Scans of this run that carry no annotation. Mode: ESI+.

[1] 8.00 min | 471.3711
strong (>30%): 471.378
medium (5-30%): 147.123 161.139 383.339 411.340 412.342 469.370
weak (<5%): 113.023 261.119 340.278 369.329 435.343 437.352 454.354

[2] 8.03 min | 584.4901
strong (>30%): 89.062 133.090 177.117 567.469
medium (5-30%): 85.104 189.121 285.284 333.291 395.215 484.388 581.380 582.380

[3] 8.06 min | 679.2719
strong (>30%): 337.116 365.147 677.502
medium (5-30%): 338.119 366.152
weak (<5%): 367.150

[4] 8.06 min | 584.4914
strong (>30%): 89.063 133.089 177.120 371.242 395.213 483.370 567.463 582.312
medium (5-30%): 155.016 285.291 581.308 581.413

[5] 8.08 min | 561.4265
strong (>30%): 559.396 559.434
medium (5-30%): 117.093 149.065 175.138

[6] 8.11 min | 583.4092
strong (>30%): 583.409
weak (<5%): 117.095 189.118 389.267 429.293 447.305 483.380 580.401 580.905 581.319 581.378

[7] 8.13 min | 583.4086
strong (>30%): 583.409
weak (<5%): 117.095 125.101 133.091 175.140 313.206 483.389 484.383 563.403 564.392 567.464 580.390 580.691 581.385

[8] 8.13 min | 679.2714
strong (>30%): 337.115 365.147
medium (5-30%): 338.119 366.150 677.499
weak (<5%): 367.155 677.404

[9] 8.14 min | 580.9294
strong (>30%): 117.092 133.093 175.139 227.132 255.161 267.162 313.204 337.113 389.265 483.383 577.398 577.427 579.364 579.426

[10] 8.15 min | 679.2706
strong (>30%): 337.115 365.146
medium (5-30%): 338.121 366.150 677.499
weak (<5%): 243.104 367.152

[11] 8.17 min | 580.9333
strong (>30%): 180.995 263.003
medium (5-30%): 162.983 199.008 216.998 219.011 235.007 237.059 244.992 264.009 319.069 375.128 393.141 449.204

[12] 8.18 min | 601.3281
strong (>30%): 315.106 601.328
medium (5-30%): 179.073 259.041 471.187 499.258 527.253 545.264
weak (<5%): 316.109 443.193 500.260 501.271 528.256 546.266

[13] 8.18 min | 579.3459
strong (>30%): 180.995 235.007 263.003
medium (5-30%): 152.998 162.983 199.005 216.996 219.011 237.059 244.992 264.006 319.068 375.132 449.206

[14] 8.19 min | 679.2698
strong (>30%): 337.114 365.147
medium (5-30%): 338.120 366.150
weak (<5%): 367.152 677.488

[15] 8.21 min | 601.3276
strong (>30%): 315.106 601.328
medium (5-30%): 179.073 259.042 316.110 471.189 499.258 501.271 527.252 545.264
weak (<5%): 443.192 500.260 528.255 546.269

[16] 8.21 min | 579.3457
strong (>30%): 180.995 235.007 263.003
medium (5-30%): 152.998 162.983 199.005 216.994 219.011 237.059 244.990 264.006 319.067 375.131 449.206

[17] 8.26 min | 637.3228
strong (>30%): 393.097 525.195 581.258 582.261 637.322
medium (5-30%): 147.120 337.033 394.101 469.130 526.199
weak (<5%): 239.054 325.208 338.036 583.266

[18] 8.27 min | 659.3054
strong (>30%): 659.305
medium (5-30%): 657.469
weak (<5%): 393.100 581.265 582.257 583.267

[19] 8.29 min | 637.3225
strong (>30%): 337.033 393.098 525.193 581.259 582.259 637.322
medium (5-30%): 147.120 394.101 469.130 526.195 583.260
weak (<5%): 239.053 325.209 337.113

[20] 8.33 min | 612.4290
strong (>30%): 612.429
weak (<5%): 117.095 175.139 259.045 265.130 269.146 283.273 315.107 447.307 561.254 609.345 609.419 609.472 609.914

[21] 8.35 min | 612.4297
strong (>30%): 612.428
weak (<5%): 117.093 175.138 179.073 209.062 269.145 283.271 315.106 389.186 447.301 563.391 609.351 609.424 610.355

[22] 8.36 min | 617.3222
strong (>30%): 315.105 540.020 617.322
medium (5-30%): 179.072 259.042 269.143 389.180 455.997 476.004 478.002 558.029 561.258 613.932 614.444

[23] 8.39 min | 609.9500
strong (>30%): 117.093 175.136 313.205 447.303 606.412 606.917 607.405 608.413

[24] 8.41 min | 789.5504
strong (>30%): 789.553
weak (<5%): 166.134 309.289 310.294 337.115 365.139 445.243 475.339 787.560

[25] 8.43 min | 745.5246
strong (>30%): 745.526
weak (<5%): 310.287 337.112 742.968 743.445 743.492 743.530

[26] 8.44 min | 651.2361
strong (>30%): 337.113
medium (5-30%): 309.287 310.291 338.116
weak (<5%): 339.120 648.445 648.489 648.937 649.449

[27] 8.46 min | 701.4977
strong (>30%): 701.498
weak (<5%): 309.289 311.293 365.141 698.469 699.389 699.472 699.509

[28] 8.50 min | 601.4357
strong (>30%): 115.077 365.147 387.248 445.283 599.436 601.431
medium (5-30%): 175.135 311.189 313.207 329.204 369.237 389.259 503.326 561.378

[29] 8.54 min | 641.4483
strong (>30%): 641.449
weak (<5%): 117.093 157.127 297.290 305.164 325.207 326.215 337.111 338.119 389.260 505.344 638.434 639.399 639.900

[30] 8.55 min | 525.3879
strong (>30%): 525.389
medium (5-30%): 523.380
weak (<5%): 311.295 523.613

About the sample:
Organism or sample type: Homo sapiens
Acquired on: maXis
Preparation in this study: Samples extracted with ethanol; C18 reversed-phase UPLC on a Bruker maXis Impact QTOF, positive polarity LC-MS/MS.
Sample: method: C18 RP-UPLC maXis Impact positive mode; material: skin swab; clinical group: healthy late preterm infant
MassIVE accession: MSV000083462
